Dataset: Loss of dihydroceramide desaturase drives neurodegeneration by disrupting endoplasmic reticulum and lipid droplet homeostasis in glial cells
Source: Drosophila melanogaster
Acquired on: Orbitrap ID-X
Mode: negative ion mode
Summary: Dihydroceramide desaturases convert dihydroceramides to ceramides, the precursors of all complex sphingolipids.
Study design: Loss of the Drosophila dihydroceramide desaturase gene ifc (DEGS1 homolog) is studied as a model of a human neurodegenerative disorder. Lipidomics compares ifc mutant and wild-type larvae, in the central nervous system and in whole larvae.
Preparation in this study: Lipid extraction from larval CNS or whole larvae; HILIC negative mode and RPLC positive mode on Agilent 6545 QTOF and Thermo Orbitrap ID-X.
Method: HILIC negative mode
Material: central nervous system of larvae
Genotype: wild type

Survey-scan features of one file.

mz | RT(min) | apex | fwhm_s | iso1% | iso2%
125.900 | 6.53 | 5.5e3 | 21 | - | -
116.025 | 6.53 | 5.5e3 | 25 | - | -
107.025 | 6.53 | 5.4e3 | 32 | - | -
88.004 | 6.53 | 4.9e3 | 23 | - | -
182.059 | 6.53 | 4.2e3 | 9 | - | -
146.046 | 6.53 | 3.2e3 | 11 | - | -
86.025 | 6.53 | 2.5e3 | 21 | - | -
99.926 | 6.53 | 2.5e3 | 13 | - | -
105.046 | 6.53 | 2.2e3 | 13 | - | -
74.991 | 6.53 | 1.8e3 | 25 | - | -
113.024 | 6.53 | 1.7e3 | 15 | - | -
98.025 | 6.56 | 2.2e4 | 32 | - | -
229.012 | 6.56 | 2.1e4 | 9 | - | -
116.928 | 6.56 | 1.1e4 | 11 | - | -
157.052 | 6.56 | 1.1e4 | 9 | 12 | -
236.031 | 6.56 | 1.0e4 | 8 | - | -
148.040 | 6.56 | 9.0e3 | 15 | - | -
95.025 | 6.56 | 6.6e3 | 23 | - | -
118.051 | 6.56 | 6.3e3 | 19 | - | -
174.957 | 6.56 | 6.1e3 | 17 | - | -
138.031 | 6.56 | 5.3e3 | 8 | - | -
111.020 | 6.56 | 5.2e3 | 21 | - | -
109.041 | 6.56 | 4.9e3 | 13 | - | -
130.051 | 6.56 | 4.9e3 | 17 | - | -
96.009 | 6.56 | 4.7e3 | 13 | - | -
137.036 | 6.56 | 4.5e3 | 8 | - | -
117.019 | 6.56 | 4.4e3 | 30 | - | -
142.051 | 6.56 | 4.2e3 | 25 | - | -
155.046 | 6.56 | 3.9e3 | 13 | - | -
141.030 | 6.56 | 3.9e3 | 8 | - | -
162.031 | 6.56 | 3.8e3 | 13 | - | -
132.030 | 6.56 | 3.6e3 | 8 | - | -
133.014 | 6.56 | 3.6e3 | 11 | - | -
160.025 | 6.56 | 3.5e3 | 29 | - | -
125.036 | 6.56 | 3.2e3 | 13 | - | -
110.025 | 6.56 | 3.1e3 | 13 | - | -
155.065 | 6.56 | 3.0e3 | 11 | - | -
108.020 | 6.56 | 2.8e3 | 8 | - | -
142.041 | 6.56 | 2.6e3 | 11 | - | -
94.030 | 6.56 | 2.5e3 | 34 | - | -
161.045 | 6.56 | 2.4e3 | 19 | - | -
132.057 | 6.56 | 2.4e3 | 17 | - | -
279.233 | 6.56 | 1.9e3 | 34 | - | -
145.062 | 6.56 | 1.9e3 | 13 | - | -
90.971 | 6.56 | 1.8e3 | 15 | - | -
83.025 | 6.59 | 2.3e4 | 38 | - | -
214.044 | 6.59 | 7.9e3 | 9 | - | -
121.029 | 6.59 | 5.4e3 | 13 | - | -
274.105 | 6.59 | 5.0e3 | 8 | - | -
130.041 | 6.59 | 4.6e3 | 38 | - | -
94.013 | 6.59 | 4.0e3 | 21 | - | -
91.040 | 6.59 | 3.9e3 | 15 | - | -
115.040 | 6.59 | 2.9e3 | 13 | - | -
170.997 | 6.59 | 2.8e3 | 19 | - | -
81.046 | 6.59 | 2.7e3 | 15 | - | -
111.056 | 6.59 | 2.7e3 | 10 | - | -
93.008 | 6.63 | 2.4e4 | 8 | - | -
258.039 | 6.63 | 1.9e4 | 8 | - | -
96.960 | 6.63 | 6.6e3 | 8 | - | -
122.907 | 6.63 | 6.3e3 | 8 | - | -
174.947 | 6.63 | 6.1e3 | 13 | - | -
312.026 | 6.63 | 5.4e3 | 10 | - | -
439.088 | 6.63 | 2.6e3 | 17 | - | -
140.917 | 6.63 | 2.6e3 | 10 | - | -
280.036 | 6.63 | 1.8e3 | 8 | - | -
91.030 | 6.66 | 2.2e4 | 21 | - | -
158.925 | 6.66 | 1.5e4 | 6 | - | -
162.031 | 6.66 | 2.0e3 | 8 | - | -
292.918 | 6.69 | 1.8e4 | 8 | - | -
292.915 | 6.69 | 6.0e3 | 9 | - | -
157.123 | 6.69 | 3.3e3 | 9 | - | -
180.952 | 6.69 | 2.0e3 | 10 | - | -
176.933 | 6.72 | 2.1e4 | 13 | - | -
98.974 | 6.72 | 1.7e4 | 15 | - | -
196.951 | 6.72 | 4.0e3 | 13 | - | -
176.932 | 6.72 | 3.4e3 | 13 | - | -
98.973 | 6.72 | 2.9e3 | 15 | - | -
105.046 | 6.72 | 1.7e3 | 15 | - | -
488.879 | 6.75 | 7.9e3 | 11 | - | -
118.951 | 6.75 | 6.2e3 | 51 | - | -
414.847 | 6.75 | 5.1e3 | 17 | - | -
298.070 | 6.75 | 4.4e3 | 11 | - | -
80.963 | 6.75 | 4.2e3 | 15 | - | -
106.041 | 6.75 | 2.9e3 | 13 | - | -
586.849 | 6.75 | 2.3e3 | 8 | - | -
96.964 | 6.75 | 1.8e3 | 11 | - | -
742.889 | 6.75 | 1.8e3 | 17 | - | -
127.051 | 6.75 | 1.8e3 | 13 | - | -
132.946 | 6.75 | 1.7e3 | 9 | - | -
390.901 | 6.78 | 2.5e4 | 13 | - | -
133.013 | 6.78 | 2.3e4 | 6 | - | -
610.802 | 6.78 | 1.7e4 | 15 | 8 | -
512.825 | 6.78 | 1.6e4 | 13 | - | -
334.880 | 6.78 | 9.4e3 | 17 | - | -
96.960 | 6.78 | 6.2e3 | 23 | - | -
510.862 | 6.78 | 5.3e3 | 15 | - | -
300.050 | 6.78 | 4.9e3 | 8 | - | -
308.058 | 6.78 | 3.5e3 | 25 | - | -
294.928 | 6.78 | 2.7e3 | 13 | - | -
326.989 | 6.78 | 2.6e3 | 9 | - | -
108.020 | 6.78 | 2.5e3 | 15 | - | -
181.052 | 6.78 | 2.1e3 | 17 | - | -
487.100 | 6.78 | 2.0e3 | 11 | - | -
136.962 | 6.78 | 1.8e3 | 27 | - | -
96.967 | 6.82 | 8.1e3 | 8 | - | -
174.956 | 6.82 | 6.3e3 | 8 | - | -
412.884 | 6.82 | 6.0e3 | 17 | - | -
112.051 | 6.82 | 5.3e3 | 13 | - | -
314.905 | 6.82 | 4.2e3 | 17 | - | -
586.857 | 6.82 | 4.1e3 | 13 | - | -
130.931 | 6.82 | 3.2e3 | 19 | - | -
644.910 | 6.82 | 2.9e3 | 23 | - | -
180.952 | 6.82 | 2.7e3 | 9 | - | -
97.974 | 6.82 | 2.6e3 | 21 | - | -
107.934 | 6.82 | 2.4e3 | 13 | - | -
115.051 | 6.82 | 2.3e3 | 19 | - | -
197.895 | 6.82 | 2.2e3 | 9 | - | -
144.975 | 6.82 | 1.8e3 | 9 | - | -
230.991 | 6.85 | 1.1e4 | 15 | - | -
347.040 | 6.85 | 1.0e4 | 11 | - | -
302.534 | 6.85 | 8.4e3 | 9 | - | -
134.016 | 6.85 | 7.5e3 | 8 | - | -
156.946 | 6.85 | 6.4e3 | 27 | - | -
116.934 | 6.85 | 3.9e3 | 17 | - | -
102.020 | 6.85 | 3.6e3 | 17 | - | -
608.839 | 6.85 | 3.6e3 | 23 | - | -
135.945 | 6.85 | 3.4e3 | 17 | - | -
137.035 | 6.85 | 3.2e3 | 17 | - | -
67.342 | 6.85 | 3.0e3 | 9 | - | -
138.031 | 6.85 | 2.6e3 | 13 | - | -
91.040 | 6.85 | 2.5e3 | 11 | - | -
142.041 | 6.85 | 2.4e3 | 30 | - | -
110.025 | 6.85 | 2.4e3 | 11 | - | -
127.051 | 6.85 | 2.2e3 | 11 | - | -
115.040 | 6.85 | 2.0e3 | 13 | - | -
144.056 | 6.85 | 1.9e3 | 15 | - | -
67.342 | 6.85 | 1.8e3 | 8 | - | -
132.056 | 6.85 | 1.8e3 | 15 | - | -
115.002 | 6.88 | 1.3e4 | 8 | - | -
121.029 | 6.88 | 4.7e3 | 11 | - | -
112.004 | 6.88 | 1.8e3 | 19 | - | -
275.022 | 6.91 | 1.6e4 | 11 | 10 | -
109.041 | 6.91 | 2.9e3 | 13 | - | -
179.056 | 6.94 | 7.0e3 | 9 | - | -
154.062 | 6.94 | 5.6e3 | 19 | - | -
128.034 | 6.94 | 4.9e3 | 23 | - | -
71.014 | 6.94 | 4.4e3 | 13 | - | -
414.847 | 6.94 | 2.9e3 | 15 | - | -
123.056 | 6.94 | 2.2e3 | 21 | - | -
129.055 | 6.94 | 2.1e3 | 17 | - | -
331.948 | 6.94 | 1.9e3 | 9 | - | -
89.024 | 6.97 | 1.9e4 | 28 | - | -
412.884 | 6.97 | 6.7e3 | 19 | - | -
174.956 | 6.97 | 6.2e3 | 15 | - | -
333.060 | 6.97 | 4.9e3 | 8 | - | -
116.025 | 6.97 | 4.5e3 | 13 | - | -
138.031 | 6.97 | 3.6e3 | 8 | - | -
198.918 | 6.97 | 3.4e3 | 30 | - | -
125.035 | 6.97 | 3.1e3 | 13 | - | -
133.040 | 6.97 | 2.8e3 | 11 | - | -
158.036 | 6.97 | 1.9e3 | 15 | - | -
136.040 | 6.97 | 1.9e3 | 9 | - | -
122.036 | 6.97 | 1.7e3 | 11 | - | -
115.002 | 7.00 | 1.1e4 | 8 | - | -
314.906 | 7.00 | 4.5e3 | 38 | - | -
103.040 | 7.00 | 4.2e3 | 13 | - | -
129.019 | 7.00 | 2.6e3 | 19 | - | -
531.922 | 7.00 | 2.2e3 | 13 | - | -
85.004 | 7.00 | 2.1e3 | 21 | - | -
111.056 | 7.00 | 2.1e3 | 27 | - | -
107.934 | 7.00 | 2.0e3 | 10 | - | -
166.054 | 7.04 | 2.1e4 | 19 | - | -
91.030 | 7.04 | 2.1e4 | 13 | - | -
125.899 | 7.04 | 3.6e3 | 36 | - | -
130.931 | 7.04 | 2.9e3 | 23 | - | -
120.057 | 7.04 | 2.6e3 | 30 | - | -
127.051 | 7.04 | 2.5e3 | 13 | - | -
140.010 | 7.07 | 1.3e4 | 11 | - | -
135.945 | 7.07 | 3.6e3 | 13 | - | -
160.025 | 7.07 | 3.5e3 | 13 | - | -
91.020 | 7.07 | 3.3e3 | 15 | - | -
94.030 | 7.07 | 2.3e3 | 30 | - | -
86.025 | 7.07 | 2.1e3 | 27 | - | -
651.881 | 7.07 | 2.0e3 | 10 | - | -
150.056 | 7.07 | 2.0e3 | 21 | - | -
141.030 | 7.07 | 1.9e3 | 13 | - | -
103.015 | 7.07 | 1.8e3 | 15 | - | -
196.895 | 7.10 | 2.4e4 | 23 | - | -
237.989 | 7.10 | 5.4e3 | 15 | - | -
174.947 | 7.10 | 4.8e3 | 15 | - | -
132.020 | 7.10 | 4.2e3 | 25 | - | -
142.051 | 7.10 | 4.0e3 | 13 | - | -
110.025 | 7.10 | 2.9e3 | 13 | - | -
115.051 | 7.10 | 2.3e3 | 13 | - | -
108.020 | 7.10 | 2.2e3 | 8 | - | -
122.036 | 7.10 | 1.9e3 | 8 | - | -
136.962 | 7.10 | 1.9e3 | 8 | - | -
154.026 | 7.10 | 1.8e3 | 8 | - | -
71.014 | 7.10 | 1.7e3 | 55 | - | -
97.041 | 7.13 | 2.1e4 | 21 | - | -
